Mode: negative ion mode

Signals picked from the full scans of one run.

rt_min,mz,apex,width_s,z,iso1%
17.07,829.624,7.5e1,12,-,-
17.07,1117.840,6.3e1,8,-,-
17.07,885.673,5.7e1,6,-,-
17.07,997.791,5.5e1,5,-,-
17.07,1239.920,5.0e1,8,-,-
17.07,1103.824,4.9e1,6,-,-
17.07,1124.868,4.4e1,9,-,-
17.07,1019.771,4.4e1,6,-,-
17.07,1159.822,3.4e1,3,-,-
17.07,971.548,3.3e1,3,-,-
17.07,1227.903,3.3e1,4,-,-
17.07,1085.818,2.7e1,6,-,-
17.07,1213.874,2.5e1,4,-,-
17.07,1281.949,2.2e1,5,-,-
17.07,1174.853,2.0e1,4,-,-
17.07,1108.859,6.7e1,6,-,-
17.07,1005.762,6.1e1,14,-,-
17.07,1056.765,4.3e1,4,-,-
17.07,829.451,4.1e1,6,-,-
17.07,1164.879,3.9e1,5,-,-
17.07,1010.765,2.9e1,5,-,-
17.08,713.507,7.6e1,6,-,-
17.08,875.482,7.4e1,4,-,-
17.08,832.621,6.6e1,5,-,-
17.08,1014.807,6.4e1,12,-,-
17.08,1253.898,4.3e1,5,-,-
17.08,1352.023,3.2e1,5,-,-
17.08,1000.805,2.8e1,5,-,-
17.09,1151.854,6.8e1,33,1,70
17.09,829.471,4.1e1,6,-,-
17.10,671.511,7.1e1,4,-,-
17.10,701.509,5.7e1,4,-,-
17.10,144.924,5.7e1,3,-,-
17.10,746.472,5.1e1,6,-,-
17.10,891.702,4.5e1,8,-,-
17.10,1164.861,4.1e1,9,1,111
17.10,955.756,2.1e1,7,-,-
17.11,993.750,6.3e1,7,-,-
17.11,602.388,4.2e1,3,-,-
17.11,1156.847,3.9e1,10,-,-
